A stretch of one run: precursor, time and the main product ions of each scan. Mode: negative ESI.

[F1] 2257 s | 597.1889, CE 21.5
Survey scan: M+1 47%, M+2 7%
strong (>30%): 158.9744 115.9193
medium (5-30%): 100.9320 112.9841

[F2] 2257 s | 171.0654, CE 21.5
strong (>30%): 112.9843 127.0753 171.0652 76.9561 74.9605
medium (5-30%): 68.9941 102.9554 127.1116 117.0078 111.0797 89.0228 54.0732 84.9375

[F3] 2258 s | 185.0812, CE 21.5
strong (>30%): 156.8938 140.8986 141.0909 185.0810
medium (5-30%): 125.0962 123.0803
weak (<5%): 59.0125 114.9496

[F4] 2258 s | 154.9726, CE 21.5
strong (>30%): 112.9842
medium (5-30%): 60.9856 68.9942 58.9900

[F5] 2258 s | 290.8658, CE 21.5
strong (>30%): 258.8757
medium (5-30%): 164.8880
weak (<5%): 112.9842

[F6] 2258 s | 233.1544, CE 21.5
strong (>30%): 233.1525
medium (5-30%): 201.9402 200.9394 138.9989 159.8928 112.9842 157.8843 188.9420 158.8925
weak (<5%): 158.8840 200.8658 159.0651 176.9409 201.8646 137.0036 83.0489 145.9234 100.9246 97.0643 158.9300 120.0263

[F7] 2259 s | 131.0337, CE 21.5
strong (>30%): 87.0437 131.0340 85.0644
medium (5-30%): 113.9249 99.9244 85.0280 59.0124 93.8779 62.9674

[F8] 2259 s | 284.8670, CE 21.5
strong (>30%): 252.8769
medium (5-30%): 69.9622 112.9841 158.8902
weak (<5%): 252.9028

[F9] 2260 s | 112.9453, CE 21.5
strong (>30%): 68.9942

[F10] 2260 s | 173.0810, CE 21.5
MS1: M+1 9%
strong (>30%): 173.0810 111.0802
medium (5-30%): 112.9840 59.0123 78.9530 129.0907 155.8863
weak (<5%): 156.8936 129.0548 127.1117 76.9573 129.8781 166.1115 112.0834 113.9869 155.0336 115.0755 57.0332

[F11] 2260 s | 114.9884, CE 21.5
strong (>30%): 68.9943 99.9244
medium (5-30%): 114.9884 71.0121 97.9297 59.0485
weak (<5%): 102.8921 71.0485 69.9980

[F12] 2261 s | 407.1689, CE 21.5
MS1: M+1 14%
strong (>30%): 112.9843
weak (<5%): 68.9941 308.9605 179.1345 147.9694

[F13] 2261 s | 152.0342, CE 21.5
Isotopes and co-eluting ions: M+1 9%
strong (>30%): 152.0341
medium (5-30%): 108.0439 122.0357
weak (<5%): 109.0646 78.9572 109.0278 108.0800 122.0263 125.1054

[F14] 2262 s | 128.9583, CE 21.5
strong (>30%): 85.0279 70.9191 101.0230
medium (5-30%): 70.9232 60.9198 51.0672 62.0590

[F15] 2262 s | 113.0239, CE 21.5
strong (>30%): 68.9942

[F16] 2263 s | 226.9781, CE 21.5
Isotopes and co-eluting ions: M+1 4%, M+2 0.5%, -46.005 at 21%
strong (>30%): 112.9842
medium (5-30%): 68.9942

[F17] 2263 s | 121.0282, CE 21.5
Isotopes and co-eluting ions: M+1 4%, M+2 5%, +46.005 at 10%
strong (>30%): 121.0282
medium (5-30%): 70.1960
weak (<5%): 94.0285 56.2204 85.1363 82.1739 80.1178 66.7688 57.4359

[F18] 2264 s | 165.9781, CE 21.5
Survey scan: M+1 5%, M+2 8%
strong (>30%): 165.9780
weak (<5%): 134.0058 57.9743

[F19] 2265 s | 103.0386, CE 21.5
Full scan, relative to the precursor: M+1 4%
strong (>30%): 57.0331
medium (5-30%): 103.0386 59.0487 59.0121

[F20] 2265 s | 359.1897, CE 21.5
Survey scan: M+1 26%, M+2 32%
strong (>30%): 233.1654 112.9842 295.1799
medium (5-30%): 96.0394 355.3481 70.0618 228.0377

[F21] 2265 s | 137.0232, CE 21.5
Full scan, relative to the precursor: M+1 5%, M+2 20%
strong (>30%): 93.0331 137.0235 70.8809
medium (5-30%): 93.0445 108.0201

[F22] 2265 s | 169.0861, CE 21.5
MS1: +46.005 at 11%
strong (>30%): 125.0958 169.0857
medium (5-30%): 125.0594 71.0488 97.0644 83.0487
weak (<5%): 69.9529

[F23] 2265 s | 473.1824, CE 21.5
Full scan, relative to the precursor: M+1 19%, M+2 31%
strong (>30%): 112.9842
medium (5-30%): 68.9943
weak (<5%): 137.8445 70.0014 54.9447 81.1057

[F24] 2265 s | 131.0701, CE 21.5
strong (>30%): 87.0437 131.0703 85.0644
medium (5-30%): 113.9248 99.9246 88.1035 76.0339 57.0372 52.0300

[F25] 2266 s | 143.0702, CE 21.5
strong (>30%): 113.9247 99.0432 65.0069

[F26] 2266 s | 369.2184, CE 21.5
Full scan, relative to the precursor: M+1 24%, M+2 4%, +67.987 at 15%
strong (>30%): 69.0471 295.1819 233.1655
medium (5-30%): 232.9864 138.9992
weak (<5%): 112.9841 194.1368 235.7737 154.9725 150.8701 52.9186

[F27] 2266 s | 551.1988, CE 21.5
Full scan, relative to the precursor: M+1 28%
strong (>30%): 112.9842
medium (5-30%): 68.9942

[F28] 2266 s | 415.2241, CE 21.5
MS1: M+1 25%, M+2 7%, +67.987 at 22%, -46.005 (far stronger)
strong (>30%): 70.9767 70.9811 212.9117 112.9840 266.2112
medium (5-30%): 338.4144 176.0790 299.0688 239.1218 50.0476 75.8812

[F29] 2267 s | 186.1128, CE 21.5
strong (>30%): 186.1127 125.0959
medium (5-30%): 158.8918 142.8972
weak (<5%): 112.9842 99.9245 143.0694 142.0941 158.0821

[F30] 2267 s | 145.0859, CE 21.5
strong (>30%): 115.9194 145.0859 101.0595 83.0486 100.9323
medium (5-30%): 99.0801 116.9194 99.9246 120.9777
weak (<5%): 116.9268 127.0391 59.0123 99.0746

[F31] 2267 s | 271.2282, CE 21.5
strong (>30%): 271.2279 112.9842

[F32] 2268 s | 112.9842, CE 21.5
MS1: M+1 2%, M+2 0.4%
strong (>30%): 68.9942
medium (5-30%): 112.9842

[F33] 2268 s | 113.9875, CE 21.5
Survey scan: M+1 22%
strong (>30%): 68.9942 69.9976
medium (5-30%): 113.9877 59.0487

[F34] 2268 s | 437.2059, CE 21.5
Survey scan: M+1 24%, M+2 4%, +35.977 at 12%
strong (>30%): 112.9842
medium (5-30%): 68.9942
weak (<5%): 69.9248

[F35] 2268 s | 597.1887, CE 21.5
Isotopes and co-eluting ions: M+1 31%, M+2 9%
strong (>30%): 158.9744 115.9194
medium (5-30%): 100.9322 112.9841

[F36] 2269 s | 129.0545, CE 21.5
strong (>30%): 85.0281 101.0228 61.9867
medium (5-30%): 129.0544 57.0331 59.0244 64.9825

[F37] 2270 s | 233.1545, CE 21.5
strong (>30%): 233.1526
medium (5-30%): 201.9402 200.9394 138.9988 159.8928 112.9842 158.8922 157.8840 188.9420
weak (<5%): 158.8835 200.8651 159.0652 201.8642 137.0024 176.9406 83.0488 174.8870 100.9245 97.0641 144.9507 175.8895

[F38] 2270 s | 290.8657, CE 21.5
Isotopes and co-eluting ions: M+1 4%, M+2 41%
strong (>30%): 258.8757
medium (5-30%): 164.8878
weak (<5%): 290.8657

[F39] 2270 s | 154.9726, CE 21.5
strong (>30%): 112.9842
medium (5-30%): 60.9856 68.9942 58.9899

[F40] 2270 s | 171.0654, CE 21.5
strong (>30%): 112.9843 127.0751 171.0657 76.9561
medium (5-30%): 74.9602 102.9554 68.9942 109.0646 111.0801 127.1116 83.0489 52.0697 139.8907
weak (<5%): 136.0044 52.0777

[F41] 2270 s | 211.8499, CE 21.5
strong (>30%): 179.8582 180.8582
medium (5-30%): 211.8489
weak (<5%): 167.1073 118.9229

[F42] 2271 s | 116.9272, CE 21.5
strong (>30%): 116.9271
medium (5-30%): 99.9243
weak (<5%): 73.0280 100.9245 71.0486 99.0072

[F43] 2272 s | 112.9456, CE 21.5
strong (>30%): 68.9942

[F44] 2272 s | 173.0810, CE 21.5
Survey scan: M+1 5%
strong (>30%): 173.0810 111.0801
medium (5-30%): 112.9841 59.0123
weak (<5%): 127.1116 156.8935 129.0911 129.0539 78.9530 129.8778 76.9572 155.8857 155.0694 75.0073 58.9509 83.0491

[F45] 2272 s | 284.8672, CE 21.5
strong (>30%): 252.8769
medium (5-30%): 70.8852 112.9843 158.8900
weak (<5%): 252.9034 284.8684

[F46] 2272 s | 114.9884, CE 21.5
strong (>30%): 68.9942 99.9243
medium (5-30%): 71.0123 114.9886 97.9296
weak (<5%): 59.9953

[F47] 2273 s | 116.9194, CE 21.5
strong (>30%): 99.9243 73.0280
medium (5-30%): 100.9244 71.0488 99.0073

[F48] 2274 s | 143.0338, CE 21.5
strong (>30%): 113.9245 99.0436 105.0412

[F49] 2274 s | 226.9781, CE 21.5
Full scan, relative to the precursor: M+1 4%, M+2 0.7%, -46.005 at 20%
strong (>30%): 112.9842
medium (5-30%): 68.9942

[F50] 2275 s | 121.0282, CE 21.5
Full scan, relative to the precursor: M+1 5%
strong (>30%): 121.0282
medium (5-30%): 94.0285
weak (<5%): 83.0077 84.0446

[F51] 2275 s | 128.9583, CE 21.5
strong (>30%): 85.0279 101.0228 71.0442 71.0399
medium (5-30%): 85.0325 97.0631

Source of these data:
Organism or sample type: Solanum lycopersicum
Mass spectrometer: Thermo Q Exactive Plus Orbitrap
Study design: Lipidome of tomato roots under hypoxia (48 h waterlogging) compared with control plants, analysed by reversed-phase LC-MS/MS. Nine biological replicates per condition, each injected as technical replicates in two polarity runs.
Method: C30 reversed phase, negative mode
Treatment: control (no waterlogging)
Material: roots
Extract: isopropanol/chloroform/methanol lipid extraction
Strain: Moneymaker
Dataset: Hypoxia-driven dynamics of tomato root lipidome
